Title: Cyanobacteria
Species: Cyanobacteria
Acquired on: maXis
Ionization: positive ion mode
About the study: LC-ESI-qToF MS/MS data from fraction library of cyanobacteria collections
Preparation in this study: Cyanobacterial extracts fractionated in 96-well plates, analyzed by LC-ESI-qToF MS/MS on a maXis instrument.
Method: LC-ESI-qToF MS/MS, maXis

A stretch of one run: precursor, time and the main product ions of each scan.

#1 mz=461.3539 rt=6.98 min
strong (>30%): 356.1149 428.2099 339.1354 249.1429
medium (5-30%): 340.1324 459.1509 429.2104 295.1900 357.1209 394.2199 358.1143 119.0843 105.0677 385.2341 459.2935 293.1696 314.6985 282.1928 269.1057 361.1987 296.2028 409.2265 278.9259 312.7070 341.1239 147.1166 318.2141 343.1901

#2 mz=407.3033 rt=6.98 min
strong (>30%): 405.2616 405.2220 331.1802 329.2065 105.0726 271.1566 171.1142
medium (5-30%): 367.2177 137.1007 155.0887 318.1786 125.0426 179.1465 363.1152 199.1504 290.1786 311.2552 132.0938 290.2192 250.1190 405.3065 332.1893 368.1141 391.2431 253.1422 367.1792 113.0514 334.1139

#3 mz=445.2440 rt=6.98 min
strong (>30%): 340.1400 341.1459
medium (5-30%): 367.2231 371.2540 231.1729 219.0943 363.2484 289.1740 302.1447 411.2419 415.2485 150.1129 265.0791 211.0082 443.2776 133.8794 182.0859 163.0728 157.0279 207.1435 340.0258 385.2278 225.1471 281.1306 404.6898 183.1375 209.1333 368.2276

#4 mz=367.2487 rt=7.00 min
strong (>30%): 245.1116 365.1367 365.2639 205.0827
medium (5-30%): 180.1109 315.2405 105.0695 365.2313 145.0953 356.2179 164.0794 345.2335 147.1156 157.0827 297.1516 213.1234 337.2112 319.2229 193.0838 199.1418 259.1504 293.1926 194.0965 209.0957 182.0723 342.1278 351.1995 215.1010

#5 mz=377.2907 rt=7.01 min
strong (>30%): 375.2501
medium (5-30%): 209.1216 249.1893 342.1205 117.0709 125.0603 228.9961 195.0320 203.1016 295.2387 121.0666 263.0673 269.1483 161.1318 219.1361 224.1278 323.1498 107.0495 156.1412 297.1801 242.2780 309.1960 333.2447 357.1162 221.1957 185.1195 280.1335 317.2267

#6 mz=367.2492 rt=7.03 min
strong (>30%): 205.0809 365.1363 365.2639 365.2077
medium (5-30%): 188.0936 241.1622 189.1322 335.2021 212.1021 351.2224 268.2996 249.0843 148.9568 155.0737 178.9838 185.1310 245.1128 159.1120 171.1140 196.0394 209.1704 268.1529 269.2262 301.2111 325.2516 150.0883 195.0975 287.1924

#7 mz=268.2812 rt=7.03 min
strong (>30%): 235.2061 151.1117 163.1464 147.1165 150.1469 124.9890 136.1222 177.1302 151.1484 111.0793 119.0860 153.1343 165.1275 175.0676 177.1593 266.1589 211.0860 221.0552 223.0332 241.1331 142.1194 129.1007 265.0723 244.8652 176.1093 116.0331 138.1381 249.1848

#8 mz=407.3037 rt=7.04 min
strong (>30%): 405.2285 405.2632 273.0498 329.2089 151.1083 275.0448 150.9625 181.0184 303.1542 286.1580 368.2244 227.1147 111.0800 287.0474
medium (5-30%): 189.1487 195.0292 148.9608 242.0116 329.0725 260.0770 305.0781 311.6693 166.0571 253.1305 348.1506 375.2925 137.0992 164.9344

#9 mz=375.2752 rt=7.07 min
strong (>30%): 373.2338
medium (5-30%): 373.1414 197.1337 149.0737 175.1128 257.1939 363.0688 305.2179 233.1078 323.1577 171.1170 200.0786 156.0894 266.1336 184.0951 151.0396 165.0538 248.1530 358.3667 373.1798 107.0827 334.7003 161.1043 195.1186 319.1027 160.9604 95.0476 147.0855

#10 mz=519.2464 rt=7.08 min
strong (>30%): 517.2147
medium (5-30%): 321.2028 134.0684 270.3187 156.1441 340.1253 238.0317 418.0914 465.7346 105.0719 210.0238 371.2533 176.1573
weak (<5%): 498.1370 223.0715 351.1994 423.2059 459.1439 158.0548 502.2701 195.0352 199.0552 243.0939 248.0620 249.1635 387.2583 415.2924 221.1563

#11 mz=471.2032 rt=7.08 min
strong (>30%): 469.3242 391.2483 373.0991 381.1922 384.1510 409.1762 469.3008 235.2030 315.2465 191.1452 245.1088 315.0557 375.0941 246.1162 305.1484 468.5348 230.1667 340.7018 173.0960 277.0946 151.1267 153.0559 237.1482 274.1145 343.1638 194.9963 438.2232 226.1804

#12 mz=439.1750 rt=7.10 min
strong (>30%): 359.2175 437.2831 361.2328 360.2202
medium (5-30%): 437.2390 179.1033 247.1245 393.1887 292.1690 116.9915 120.9946 404.2683 334.4091 344.0765 399.0370 129.1259 437.0408 150.9555 233.1959 181.0201 423.3164 229.1472 382.1837 436.2090 259.1317 219.1307 235.1340 264.1988

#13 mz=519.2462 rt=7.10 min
strong (>30%): 517.2144
medium (5-30%): 517.2944 314.2366 485.6702 214.0753 359.1960 274.1210 241.1955 355.2239 381.0834 173.1143 274.1507 247.1257 253.1406 133.1023 215.1044 499.3039 229.0448 105.0698 144.9571 191.0727 205.1065 279.2255 131.0416 372.2385 394.3241 203.1021 277.1881

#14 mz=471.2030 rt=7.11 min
strong (>30%): 469.1448 243.1466 323.2093 391.2455 393.2586 165.0512 265.1896 281.1343 345.2402 151.1120 207.0922 189.0916 459.4125 112.9732 133.0656 145.1009 386.9763 220.0656 289.1381 361.2130 169.0173 180.0749 293.1631 319.2378 328.2074 138.1382 319.1667 397.6984

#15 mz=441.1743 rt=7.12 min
strong (>30%): 439.1447 359.2177
medium (5-30%): 360.2201 341.0696
weak (<5%): 343.0681 345.2469 344.0753 247.1302 119.0865 364.2448 369.0652 439.3034 211.1557 278.1554 231.1063 438.2091 197.0984 439.0605

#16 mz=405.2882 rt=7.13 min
strong (>30%): 329.2054 209.1160 403.2734 193.0832 163.1135 333.1143 403.2265 187.1125 330.2086 389.2046
medium (5-30%): 108.0837 111.0794 333.2160 105.0779 125.1049 357.4174 150.0861 273.0476 326.1335 155.1210 193.1274 311.0994 105.0330 148.9909 261.0700 309.1926 363.2352 192.9947

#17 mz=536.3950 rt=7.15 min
strong (>30%): 534.3346 116.0522 327.1299 172.1126 480.2971 206.1022 388.2022 388.1691 508.3335 308.1940 533.8383 401.3098 122.1025 118.0454 160.9576 166.1420 323.0786 409.2547 176.1517 227.0639 474.2898 133.0608 174.1132 149.0930 332.2068 461.2694 471.2045 180.0747

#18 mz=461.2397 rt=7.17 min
strong (>30%): 339.1346 428.2093 340.1375
medium (5-30%): 429.2123 341.1377 459.3064 459.2737 394.2151
weak (<5%): 430.2168 359.1834 383.2201 244.1060 426.3145 214.1537 413.1842 183.0083 201.1270 335.1757 207.0863 458.1758 298.1143 367.1613 425.8043 199.1533 212.1140 259.1669 168.7947 221.1151

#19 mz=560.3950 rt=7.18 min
strong (>30%): 557.3358 172.1172 490.7619 117.0732 171.1168 221.0200 105.0718 482.3072 236.9028 329.1813 81.0705 160.9905 171.0465 186.9384 344.2629 355.6814 255.8581 119.0832 206.0937 275.0937 339.1347 423.2423 501.2799 122.0970 385.0912 439.1273 532.3347 147.1143

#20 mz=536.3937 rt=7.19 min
strong (>30%): 508.3206 219.0686 480.2930 119.0822 133.0999 295.1358 456.1716 493.1854 132.0916 116.0573 145.0984 161.1269 143.0874 173.1194 172.1127 221.1324 227.0880 317.0685 313.1753 347.1826 95.0941 491.7765 159.1173 534.1775 107.0496 117.0775 174.0371 328.0197

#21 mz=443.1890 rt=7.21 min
strong (>30%): 340.1438 441.1587
medium (5-30%): 361.2355 341.1482 362.2387 345.2385 263.1549 341.0692 369.2417 377.2568 317.1560
weak (<5%): 305.2248 163.0814 359.2162 203.1048 361.9054 231.0974 281.1276 106.0697 217.1729 367.2062 145.0961 249.0911 355.1713 404.1978 435.2866 198.1408 241.1552

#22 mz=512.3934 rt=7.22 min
strong (>30%): 206.1016 116.0505 510.3285 340.1411 436.2588 227.1571 337.7363 484.3228 185.0810 217.1406 199.0551 114.0758 175.1127 510.4113 147.0685 161.0260 142.1577 152.0799 289.1356 197.1364 283.1902 296.2584 354.2043 480.2293 441.1400 453.3538 149.0907 234.0780

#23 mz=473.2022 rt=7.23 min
strong (>30%): 471.1693
medium (5-30%): 391.2393 287.1593 293.2122 291.1628 175.1535 178.0960 319.1523 430.4008 453.3242 470.2852 431.2972 470.3294 241.0563 327.6955 105.0677 125.0049 173.1326 328.1460 343.1710 453.2182 186.9603 271.2388 288.1415 235.1388 325.0780 373.2027 395.2414

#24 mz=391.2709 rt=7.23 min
strong (>30%): 389.2668 389.1780
medium (5-30%): 192.1277 354.6877 225.0444 275.1664 181.1072 124.9826 179.0055 253.0803 351.2366 249.1490 171.1143 231.1277 162.9714 198.0568 251.2410 364.0894 364.1312 254.9835 280.1640 291.1832 110.0249 373.2912 105.0698 231.1005 149.0251 245.1180

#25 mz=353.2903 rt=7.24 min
strong (>30%): 351.2503
weak (<5%): 234.0352 122.0629 273.1990 161.1309 258.1585 231.1185 194.0954 170.1004 287.1527 335.2427 351.1506 349.9880 311.1957 142.9774 217.1288 131.0871 145.1152 235.0471 282.7114 285.1265 179.1453 332.0263 158.1047 234.1349 279.2087 351.1208 183.0702

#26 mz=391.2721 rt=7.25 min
strong (>30%): 389.2563 235.1268 118.9802 123.1206 175.1522 235.1680 373.2603 147.1143 149.0906 240.1733 317.1643 319.2127 389.7371 108.0816 195.0628 332.6569 208.1158 302.1310 320.1592 389.1519 389.3326 231.1306 148.0500 201.1637 284.0179 343.2225 348.2700 199.1463

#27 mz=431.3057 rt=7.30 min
strong (>30%): 384.2263 328.2433 389.2227 215.0313 285.1528 429.1967 344.2041 169.1246 273.1768 333.2998 109.1022 343.2448 351.2498 393.1669 428.2277 146.0662 161.0967 259.1765 330.2541 167.0823 175.1206 177.0961 277.0746 122.0960 144.9906 187.1399 189.0231 413.1953

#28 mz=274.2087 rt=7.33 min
strong (>30%): 145.0970 119.0842 257.1947 187.1061 121.1005 135.1143 99.0805 163.0882 147.0878 165.1278 217.1677 219.1040 93.0711 149.0969 157.0990 147.1143 123.0456
medium (5-30%): 162.1391 190.1631 235.1998 122.1157 138.9230 161.1306 165.0810 217.1201 117.0388 117.0689 230.9583

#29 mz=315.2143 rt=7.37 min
strong (>30%): 251.1992 239.1042 271.1664 155.1099 137.1334 305.7045 183.1303 299.2355 229.1967 105.0697 189.1626 227.1462 305.1967 279.1612 187.1147 169.1258 170.1185 266.1462 142.0745 248.1746 161.0566 202.1556 246.1440
medium (5-30%): 73.8764 193.0998 109.1040 179.0852 229.1198

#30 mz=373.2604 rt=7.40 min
strong (>30%): 244.1441 203.1039 285.1449
medium (5-30%): 371.2537 261.1471 204.1112 164.0770 355.2264 105.0760 207.0958 167.0755 259.1301 355.2630 274.1509 329.2433 284.1381 286.1494 245.1436 160.0780 135.0803 215.1610 291.1377 251.1467 302.6888 293.2031 152.0997 357.2790 198.1019

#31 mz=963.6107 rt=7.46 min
strong (>30%): 395.1802 295.1273 257.1487 961.5385 329.1747 311.1598 463.2412 291.1601 353.1908 355.2198 229.1221 341.1986 563.2942 215.1450 959.5143 425.2596 273.1496 663.3791 255.1010 381.2345 378.1768 437.2109 491.2558 253.9516 529.3554 309.1871 377.1641 572.3053

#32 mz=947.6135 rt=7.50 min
strong (>30%): 945.5244 295.1306 943.5477 229.1202 296.1340 525.3376 378.1795 151.0742 349.2285 176.0777 589.3217 479.2374 311.1645 393.1989 379.1897 491.3127 530.2827 258.1508 412.1906 442.2602 237.0895 943.5071 163.0753 181.0881 426.2689 433.2513 607.3920 345.2086

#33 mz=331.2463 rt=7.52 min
strong (>30%): 329.2471 301.2149 265.1917 117.0664 131.0861 139.1093 173.1338 145.1003 119.0862 185.1311 171.1135
medium (5-30%): 256.2082 129.0683 283.2025 143.0816 181.0945 329.2032 230.9429 191.1413 208.1242 136.0858 189.1258 197.1445 257.1935 311.1673 252.1722 259.2114 263.1610

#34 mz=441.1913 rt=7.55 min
strong (>30%): 361.2336
medium (5-30%): 362.2402 343.0706 341.0718 343.2253 247.1340 257.0678 381.2035 373.2350 275.0453 439.1524 395.2156 141.0422 263.1796 163.1150 215.1509 369.1919 193.1165 363.2372
weak (<5%): 289.1389 233.1896 399.2793 246.3034 248.1308 269.0797 133.1045 276.2039 95.0863

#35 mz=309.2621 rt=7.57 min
strong (>30%): 277.2143 179.1423 263.1993 307.2220
medium (5-30%): 278.2170 135.1160 149.1287 177.1255 235.1680 105.0695 245.1838 91.0545 173.1299 163.1464 107.0868 151.1078 264.2035 137.0984 307.1484 163.1100 161.1312 227.1821 133.0989 189.1241 123.1139 180.1460 144.1098 268.2280

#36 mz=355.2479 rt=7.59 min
strong (>30%): 353.2631
medium (5-30%): 121.1016 133.0992 165.0232 299.1948 275.2008 353.2140 105.0708 159.1171 161.1343 263.1964 321.2423 169.0997 183.0298 254.1511 271.2088 317.7383 223.1313
weak (<5%): 163.1108 308.3684 201.1295 291.2438 121.0622 138.9908 189.0994 217.1725 256.1794 353.1594

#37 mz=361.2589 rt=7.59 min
strong (>30%): 359.2163 299.1970 193.0827
medium (5-30%): 251.0450 315.1911 235.1278 181.0873 300.2013 147.0779 320.2549 275.1608 207.0963 190.1577 303.2351 352.2138 276.1642 316.2076 309.0643 105.0734 143.0915 273.1742 117.0407 169.9056 210.1906 257.2043 273.1479 229.1949 117.0687

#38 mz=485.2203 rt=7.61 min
strong (>30%): 405.2566 387.1103
medium (5-30%): 389.1082 337.2276 465.3043 251.1615 193.0788 328.7101 176.0961 305.0504 405.1869 407.3121 158.0795 469.2794 211.0861 234.0867 355.2195 116.0610 139.1158 225.0918 231.0661 137.0969 453.3489 246.0783 437.2480 157.1002 215.0655 229.1721

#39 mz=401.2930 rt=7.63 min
strong (>30%): 331.2216
medium (5-30%): 399.3093 195.1182 335.2488 149.0929 337.2328 332.2251 234.0876 359.2183 147.0878 197.0607 191.0668 133.0998 219.1744 261.1020 180.9917 207.1005 184.0893 257.0817 152.0674 197.1277 281.1368 287.2027 346.2114 398.2416 183.0350 209.1360 238.1697

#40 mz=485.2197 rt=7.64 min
strong (>30%): 328.2146 328.7162 329.2206
medium (5-30%): 405.1881 334.2120 229.1229 334.7220 312.2005 167.0811 322.2144 178.0295 183.1133 260.1521 112.9964 322.7103 246.1222 129.0669 135.1188 153.0918 285.1795 325.7276 483.2654 254.1483 269.2004 340.7122 365.2065 159.0746 161.0966

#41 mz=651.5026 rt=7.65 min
strong (>30%): 343.2240
medium (5-30%): 344.2266 337.2344 331.2229 207.0984
weak (<5%): 338.2380 345.2307 208.1009 332.2269

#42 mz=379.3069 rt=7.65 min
strong (>30%): 377.2630
medium (5-30%): 377.0781 145.1008 290.1651 340.2091 231.1427 320.2339 338.2080 173.1325 187.0690 219.1039 309.2081 315.2178 130.0796 321.2283 282.1795 110.0394 325.7061 122.0651 220.1746 303.2736 313.2070 376.4197 197.1307 344.1927 345.2348 159.1122 194.1161

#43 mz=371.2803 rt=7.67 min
strong (>30%): 205.0808 369.2360
medium (5-30%): 225.1495 117.0696 331.2202 295.2217 179.0681 164.0822 332.2225 226.1536 147.1158 143.0776 187.0584 166.1346 348.2260 152.9993 177.0910 271.1900 117.0109 193.0780 213.1243 356.2151 131.0877 319.0674 59.0875 121.0494 321.2475 93.0731

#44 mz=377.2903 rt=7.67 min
strong (>30%): 375.2522
medium (5-30%): 122.1093 346.7235 199.0918 217.8688 375.7604 213.0691 356.2414 105.0686 149.1297 358.1936 294.1456 59.9719 225.0775 157.1006 169.0977 199.1255 200.1744 338.2221 95.0865 207.0294 216.1771 227.1694 137.0972 180.0910 206.1169 287.1697 228.1272

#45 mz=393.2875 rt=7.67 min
strong (>30%): 391.2773 391.2461 391.2149 301.2362 300.1974 281.1545 145.1034 353.2165 357.3053 214.1511 267.1595
medium (5-30%): 209.0790 237.1544 365.1995 219.0778 189.0945 301.0946 161.0236 197.1324 242.0185 354.7255 361.2246 191.0123 233.0988 241.1153 53.9641 217.1936 266.1338

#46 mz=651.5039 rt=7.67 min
strong (>30%): 343.2235
medium (5-30%): 344.2257 331.2233 337.2307
weak (<5%): 332.2273 345.2272 347.2518 371.2469 338.2394 207.0952 175.0742 649.3647 295.1396 107.0868 160.0880 371.1222 378.1909 327.2025 220.1070 291.1292 351.1213 398.2386 361.2435 92.9656 170.0514 204.0932 333.2311 205.0867

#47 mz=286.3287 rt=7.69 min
strong (>30%): 231.0673 284.3339 197.1420 224.9400 146.1240 158.1048 284.1925 150.1326 163.1468 104.9678 132.0871 135.1143 191.1360 239.1814 267.2057 229.1201 239.1044 169.0975 220.9344 125.0561 140.1032 159.1124 196.8571 284.3016 184.1193 207.1409 225.1609 229.1653

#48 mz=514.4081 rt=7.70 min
strong (>30%): 206.1025 319.2253 429.0272 290.1891 165.0998 297.2219 458.3188 266.1595 255.1394 177.0194 281.1544 322.1960 511.2436 331.0511 174.1502 187.1073 173.1318 245.1534 347.1013 201.0848 298.9915 316.2083 452.1767 139.1414 160.0779 484.1188 197.1337 199.1495

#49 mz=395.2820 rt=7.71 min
strong (>30%): 393.2591 319.2237 151.0361 119.0843 203.1007
medium (5-30%): 320.2373 244.0719 167.0847 143.1011 298.2379 182.1208 291.0606 373.2138 157.1002 280.1601 389.0182 111.0794 205.1299 329.1234 271.1762 301.2010 391.2785 113.0577 223.1731 229.1168 297.1219 165.1302 187.1206

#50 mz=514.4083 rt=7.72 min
strong (>30%): 512.3378 511.3244 116.0504 107.0825 229.1279 198.0930 154.0767 165.0791 173.1093 249.1202 256.9765 425.0004 129.0737 511.8235 209.1246 227.1119 241.0684 385.2082 333.2377 143.0844 175.0704 183.1105 376.0644 137.0970 319.1940 325.1781 161.1293 206.1032

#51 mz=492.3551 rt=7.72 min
strong (>30%): 458.3124
medium (5-30%): 229.1571 459.3190 177.1269 173.0967 121.0995 151.0702 157.1019 341.1652 402.2574 431.2637 167.1053 211.1110 172.0865 419.2554 435.2542 190.1292 131.0824 179.0346 281.1867 109.0645 228.1598 347.2134 203.1103 241.1611 282.1961 472.3629 251.0988
